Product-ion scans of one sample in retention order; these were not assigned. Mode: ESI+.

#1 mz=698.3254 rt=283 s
# s [> 50 %]
229.152
# m [10–50 %]
189.087,212.102,217.080,230.153,288.121,534.216
# w [≤ 10 %]
120.076,167.077,171.077,173.053,183.145,184.107,185.093,195.073,218.085,309.144,314.136,314.156,343.190,365.175,440.249,441.244,462.235,516.213,535.221,554.771,555.264,575.299,605.256,619.267

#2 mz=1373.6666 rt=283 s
# s [> 50 %]
440.258,934.414,1373.671
# m [10–50 %]
229.163,916.419,935.411,936.418
# w [≤ 10 %]
212.068,212.110,343.202,441.251,442.258,534.233,534.284,535.237,553.348,554.345,601.274,619.313,647.305,647.384,648.294,718.376,755.404,821.317,822.340,906.416,907.412,917.409,937.453,1086.499,1086.555,1145.512,1146.520,1157.614,1356.626

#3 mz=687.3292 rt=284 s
# s [> 50 %]
229.152
# m [10–50 %]
167.079,212.099,217.079,230.156,440.249,534.217
# w [≤ 10 %]
120.078,157.096,171.071,183.147,184.104,185.090,189.086,195.076,213.118,288.114,309.142,314.137,326.168,343.200,441.254,516.197,535.216,619.284,647.290

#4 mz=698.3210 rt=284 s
# s [> 50 %]
229.155
# m [10–50 %]
167.073,183.135,185.091,189.089,213.099,217.077,230.148,288.122,309.139,440.261,534.191,554.756,554.795
# w [≤ 10 %]
171.069,184.114,199.067,212.095,212.109,218.084,229.081,230.176,242.113,244.138,289.132,308.162,462.238,463.249,488.236,498.196,535.228,555.256,575.267,575.316,590.799,647.294

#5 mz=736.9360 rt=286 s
# s [> 50 %]
213.122
# m [10–50 %]
212.096,214.121,229.145,622.015
# w [≤ 10 %]
84.048,116.061,116.095,167.121,171.148,183.140,197.121,200.129,215.135,217.136,226.114,230.121,245.142,296.178,312.187,331.167,341.255,342.174,349.162,360.195,373.120,409.234,440.252,472.217,473.312,537.294,621.360,638.308,638.381,640.224,734.400

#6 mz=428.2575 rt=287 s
# s [> 50 %]
138.126,188.144
# m [10–50 %]
139.129,285.198,331.201,428.254
# w [≤ 10 %]
84.042,101.061,139.163,183.143,184.129,189.125,189.144,197.127,199.104,234.152,245.121,285.143,286.170,286.197,313.163,332.160,332.215,423.195

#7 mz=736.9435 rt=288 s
# s [> 50 %]
213.125
# m [10–50 %]
197.127,214.137,217.147,229.149,459.210
# w [≤ 10 %]
115.093,120.075,136.055,183.136,200.149,201.117,201.144,211.143,213.059,214.105,230.107,231.115,245.096,245.123,261.119,297.189,312.158,312.190,360.184,367.174,369.235,397.250,409.219,409.253,527.278,537.276,590.360,620.342,638.436,639.378

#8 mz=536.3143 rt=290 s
# s [> 50 %]
229.154,326.206
# m [10–50 %]
230.158
# w [≤ 10 %]
126.052,167.086,167.124,183.111,183.140,229.097,229.212,327.208

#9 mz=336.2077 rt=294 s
# s [> 50 %]
120.079
# m [10–50 %]
98.060,103.051,121.083,126.053,167.114,169.129,171.146,182.113,195.110,199.140,217.131
# w [≤ 10 %]
86.095,132.100,135.104,151.118,172.151,197.126,200.142,245.128,279.167,294.178,296.194,314.174

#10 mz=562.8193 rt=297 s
# s [> 50 %]
171.146,217.134,227.102,245.124,342.176,344.178,455.261
# m [10–50 %]
120.079,167.114,181.094,183.112,183.148,199.107,199.139,209.090,213.077,218.131,226.112,229.109,230.113,247.123,252.132,261.158,292.164,326.170,343.180,358.205,375.239,399.201,425.218,427.263,456.271,468.244,472.285,486.268,555.342

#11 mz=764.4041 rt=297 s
# s [> 50 %]
244.130
# m [10–50 %]
217.133,230.113,245.127,337.224,360.188
# w [≤ 10 %]
110.072,147.074,155.081,183.149,201.125,203.099,217.087,227.104,227.152,235.133,243.131,249.096,252.129,254.147,261.122,299.121,357.218,365.218,399.214,413.212,445.270,479.269,512.292,577.295,581.348,609.336,656.325,657.336,693.354,759.430

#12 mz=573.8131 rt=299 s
# s [> 50 %]
171.147,227.101,245.125,342.182,344.179,426.216,455.263,474.740,475.247
# m [10–50 %]
120.077,167.117,172.151,195.114,199.110,199.142,217.130,229.116,246.132,247.130,326.171,327.169,345.187,358.216,425.211,425.702,426.729,427.244,427.278,428.277,472.296,473.254,473.289,475.750,486.261,555.331,566.311

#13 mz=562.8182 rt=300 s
# s [> 50 %]
171.146,199.104,227.101,245.126,342.181,344.179,455.260
# m [10–50 %]
118.088,120.080,126.054,183.109,195.112,199.141,208.110,209.087,214.138,217.132,229.113,233.166,247.127,292.161,314.180,326.165,343.184,345.182,358.209,427.271,456.270,472.286,473.290,486.269,555.328
# w [≤ 10 %]
167.116,218.137,428.273,556.327

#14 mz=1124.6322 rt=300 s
# s [> 50 %]
781.464,926.505,1124.638
# m [10–50 %]
342.181,344.180,472.240,583.326,584.328,782.466,927.511,928.516
# w [≤ 10 %]
229.119,343.181,454.231,455.225,455.266,456.272,472.292,486.266,555.337,585.332,653.407,654.415,682.392,753.471,783.478,827.436,830.458,878.519,926.655

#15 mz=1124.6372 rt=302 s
# s [> 50 %]
583.321,781.469,926.498,1124.639
# m [10–50 %]
342.184,344.188,455.265,584.326,782.467,927.510,928.496
# w [≤ 10 %]
227.100,229.118,358.219,454.235,456.267,472.239,486.272,555.330,556.340,585.329,653.405,682.399,683.377,783.486

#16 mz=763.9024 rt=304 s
# s [> 50 %]
244.127
# m [10–50 %]
129.101,130.051,136.073,147.079,169.142,229.150,230.112,245.133,263.140,326.203,337.219,340.124,365.218,451.194,609.343
# w [≤ 10 %]
140.067,145.063,155.092,205.099,213.080,213.100,218.118,226.129,227.106,284.116,314.209,318.151,325.182,367.199,372.166,383.220,397.200,407.660,428.239,657.340

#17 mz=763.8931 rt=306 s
# s [> 50 %]
244.128
# m [10–50 %]
147.074,183.148,226.116,229.154,230.109,245.129,263.137,269.175,302.144,337.226,360.182,365.211
# w [≤ 10 %]
157.133,172.108,186.084,197.128,249.072,257.127,284.115,314.665,315.162,326.214,381.221,408.133,423.680,527.271,544.887,566.239,590.907,602.001,609.334,633.299,643.325,657.326,686.239

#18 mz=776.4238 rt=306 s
# s [> 50 %]
245.112
# m [10–50 %]
197.128,230.113,246.117,296.198,331.152,342.179,395.257,455.262,583.329,584.323,707.408,725.414
# w [≤ 10 %]
169.131,170.134,195.112,213.086,217.129,244.130,297.202,298.184,338.134,373.169,397.243,428.215,456.274,474.279,486.270,496.302,509.265,608.346,626.350,682.378,708.402,726.400,727.426

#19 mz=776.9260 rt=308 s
# s [> 50 %]
245.112
# m [10–50 %]
120.083,197.126,230.110,246.115,296.197,298.173,331.152,430.232,455.269,473.288,527.282,583.320,608.364,626.353,707.428,725.423
# w [≤ 10 %]
101.070,136.062,148.059,169.135,209.086,229.153,303.165,326.205,342.183,358.214,359.206,367.272,456.262,472.297,486.271,584.316,598.369,638.344,726.402

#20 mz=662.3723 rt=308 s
# s [> 50 %]
245.110
# m [10–50 %]
197.125,246.114,298.174,397.238,455.263,496.301,583.328,593.361
# w [≤ 10 %]
121.080,181.101,198.126,199.106,199.140,201.127,212.141,215.119,230.110,242.138,280.157,296.176,296.201,300.182,342.176,355.166,369.256,398.245,427.273,433.195,468.307,472.289,478.298,497.310,556.336,557.315,584.325

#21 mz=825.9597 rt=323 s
# s [> 50 %]
227.100,344.178,583.317
# m [10–50 %]
119.078,197.121,199.104,209.092,229.116,230.109,247.127,296.200,297.203,331.157,331.189,342.173,345.182,430.222,454.258,455.239,455.266,472.304,496.306,555.330,584.326,585.297,626.352,697.413,707.407,708.414,725.406,726.423
# w [≤ 10 %]
86.094,120.084,332.167,472.216,486.261

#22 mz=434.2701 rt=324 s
# s [> 50 %]
171.042,199.075
# m [10–50 %]
169.134,181.066,197.127,200.077,296.195,393.252,395.261
# w [≤ 10 %]
115.050,120.079,132.101,172.045,184.142,195.111,198.134,217.137,245.130,268.200,294.182,297.196,365.250,367.263,396.265

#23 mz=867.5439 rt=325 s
# s [> 50 %]
473.276
# m [10–50 %]
197.130,296.196,395.267,474.276,867.538
# w [≤ 10 %]
169.133,297.199,360.192,367.274,376.225,475.274,492.313,572.336,573.344

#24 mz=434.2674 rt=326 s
# s [> 50 %]
197.124,199.072,296.196
# m [10–50 %]
169.130,171.044,171.161,172.050,181.057,197.166,217.130,297.193,367.263,395.258
# w [≤ 10 %]
98.049,120.083,126.054,132.074,145.995,167.111,169.100,170.134,184.133,190.992,195.099,195.128,198.111,198.142,199.034,200.065,200.087,209.076,268.188,294.209,393.245,394.264,396.276

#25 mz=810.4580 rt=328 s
# s [> 50 %]
360.186
# m [10–50 %]
263.134,361.192
# w [≤ 10 %]
121.083,126.057,187.075,195.109,200.129,200.144,215.131,228.132,229.145,230.118,239.139,244.141,245.107,261.238,263.200,308.200,352.248,362.188,409.228,419.149,459.261,468.262,510.278,533.159,577.059,610.852,638.343,645.363,646.526,659.195,673.764,709.378,739.872

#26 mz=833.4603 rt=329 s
# s [> 50 %]
473.272
# m [10–50 %]
245.124,376.212,474.277
# w [≤ 10 %]
116.062,155.077,169.130,213.156,215.140,229.131,241.159,241.191,245.095,263.134,279.156,297.185,314.143,316.017,338.198,344.167,360.181,360.216,377.216,403.100,473.367,474.363,475.286,619.702,646.912,671.378,725.435,728.953,740.336,746.217,795.380,831.960

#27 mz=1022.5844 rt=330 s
# s [> 50 %]
360.189
# m [10–50 %]
263.141,264.141,361.185,653.364
# w [≤ 10 %]
176.038,197.118,212.105,244.117,263.188,274.097,293.103,340.133,342.161,362.185,409.238,453.243,454.244,459.238,515.193,522.246,540.246,636.361,638.361,653.339,654.344,706.314,755.377,765.811,773.387,788.869,793.346,823.352,874.829,898.965,987.418

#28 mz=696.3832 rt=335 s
# s [> 50 %]
200.140,245.112
# m [10–50 %]
126.051,148.070,155.111,197.129,209.082,217.140,228.142,246.115,296.200,342.186,343.196,355.161,358.198,373.218,427.257,455.241,455.270,472.263,473.238,492.301,537.276,537.321,555.307,555.349,583.296,584.278,584.328,584.352,620.327,638.361,639.377
# w [≤ 10 %]
120.081,247.119,409.253

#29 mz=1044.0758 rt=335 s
# s [> 50 %]
245.118
# m [10–50 %]
246.116,373.179,583.335,584.346,827.383,827.463,828.435
# w [≤ 10 %]
120.080,148.038,148.059,200.142,209.098,228.141,229.161,314.187,342.160,355.142,356.129,409.253,455.246,486.255,638.369,639.338,682.344,765.459,827.281,829.330,829.381,829.481,865.500,926.437,1032.596,1032.674,1033.554,1033.625

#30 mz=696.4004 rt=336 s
# s [> 50 %]
200.131,245.106
# m [10–50 %]
120.077,155.112,217.125,228.121,246.100,296.189,308.198,342.178,427.268,455.252,472.284,473.268,537.288,583.298,584.309,620.343,622.021,638.344,639.334,682.404
# w [≤ 10 %]
183.103,209.099,229.156,309.134,310.672,355.149,368.205,456.247,537.329,555.296,555.349,584.274,585.339,594.354

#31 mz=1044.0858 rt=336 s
# s [> 50 %]
245.112
# m [10–50 %]
246.109,455.256,583.317,584.330,827.425,828.440,829.425,1032.586
# w [≤ 10 %]
200.140,201.115,209.071,217.128,226.117,247.106,308.175,342.181,355.160,356.156,373.167,409.252,472.308,537.317,555.338,556.320,584.260,638.292,638.391,764.454,834.469,865.475,866.444,866.489,926.466,977.540,1033.566

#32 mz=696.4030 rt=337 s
# s [> 50 %]
245.107
# m [10–50 %]
120.078,195.112,200.132,211.150,217.131,245.155,246.113,342.174,355.156,368.209,427.273,455.255,455.292,455.332,583.309,584.317,610.344,638.351,639.344
# w [≤ 10 %]
120.103,155.108,201.136,229.116,308.184,309.201,343.168,359.211,411.182,472.294,537.293,538.291,555.315,585.341,620.343,639.393

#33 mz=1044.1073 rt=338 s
# s [> 50 %]
245.110
# m [10–50 %]
246.115,342.174,455.266,583.330,584.335,827.426,828.445,926.477
# w [≤ 10 %]
199.107,200.135,208.102,209.089,308.200,326.210,355.154,355.200,356.151,373.165,486.275,486.314,555.355,585.348,622.343,638.331,638.384,810.411,828.545,829.438,834.484,865.492,865.536,933.574,1032.556,1032.601,1033.554

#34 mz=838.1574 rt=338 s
# s [> 50 %]
245.113
# m [10–50 %]
169.138,226.120,246.115,340.160,342.182,453.228,455.247,583.326,584.322,638.359,653.356,821.423
# w [≤ 10 %]
173.123,197.129,296.198,341.182,355.150,356.151,427.276,456.279,472.291,473.302,537.310,540.241,545.812,555.334,620.349,635.355,635.391,636.349,653.456,654.358,682.393,827.455,828.455

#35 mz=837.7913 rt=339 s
# s [> 50 %]
245.112
# m [10–50 %]
226.120,246.113,340.172,342.184,453.244,455.259,583.322,638.355,653.353,827.429
# w [≤ 10 %]
101.075,197.127,201.118,296.198,343.190,355.169,425.249,427.274,454.246,456.261,472.289,486.266,537.305,555.333,584.321,620.340,625.363,635.362,636.339,639.363,654.360,821.426,822.418,828.430,834.483

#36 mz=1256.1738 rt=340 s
# s [> 50 %]
245.110,583.307,827.413
# m [10–50 %]
148.083,245.151,246.103,340.174,355.155,355.209,373.159,426.233,453.226,454.236,455.261,456.245,486.240,540.288,554.355,583.417,584.317,636.333,653.345,654.362,655.340,682.349,827.480,827.564,827.629,828.418,828.491,828.557,829.347,829.419,926.457,1032.533,1032.616

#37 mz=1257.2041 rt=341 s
# s [> 50 %]
245.111,583.300,827.429
# m [10–50 %]
246.119,342.139,355.162,453.253,455.261,472.299,486.236,584.246,584.323,635.338,636.338,653.349,654.336,654.387,828.440,829.342,829.384,829.443,926.438,1032.603,1033.640
# w [≤ 10 %]
197.135,226.105,228.133,342.165,356.135,373.166,454.234,636.293,638.352,927.460,927.519,1032.519

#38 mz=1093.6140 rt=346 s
# s [> 50 %]
344.175
# m [10–50 %]
227.100,229.111,345.174,455.262,583.322,584.310,926.477,927.491,928.496
# w [≤ 10 %]
199.100,200.140,245.117,247.124,308.194,327.178,346.188,454.225,455.214,456.269,472.227,473.280,585.297,638.326,764.404,865.460,865.511,910.467,926.596,926.654,1025.512,1025.584,1026.562,1032.572,1033.599,1033.648

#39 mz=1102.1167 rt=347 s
# s [> 50 %]
344.173
# m [10–50 %]
200.127,227.096,228.131,472.219,583.293,926.508,927.500,990.565,990.983,991.063,991.549
# w [≤ 10 %]
227.128,229.114,308.166,325.176,342.142,344.112,344.247,345.147,345.212,346.175,409.230,455.261,537.272,583.339,584.275,585.328,638.383,865.465,926.409,948.471,991.138,991.486,1032.635,1033.621

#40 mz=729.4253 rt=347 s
# s [> 50 %]
200.135
# m [10–50 %]
120.081,183.110,197.132,199.111,209.089,217.132,227.094,228.103,228.137,229.126,245.127,308.177,308.210,326.186,342.184,343.192,344.181,345.174,345.205,358.221,409.228,427.267,455.252,486.294,519.311,537.297,538.299,566.316,583.318,583.372,584.263,584.316,584.368,585.346,638.378

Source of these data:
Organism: Staphylococcus aureus
Acquired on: impact
Study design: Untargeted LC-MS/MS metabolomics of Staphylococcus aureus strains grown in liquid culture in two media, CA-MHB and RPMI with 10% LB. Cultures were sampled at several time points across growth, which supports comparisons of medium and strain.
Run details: medium: RPMI + 10% LB; method: positive polarity, MS2; strain: D592; time: 5.25 h
Study: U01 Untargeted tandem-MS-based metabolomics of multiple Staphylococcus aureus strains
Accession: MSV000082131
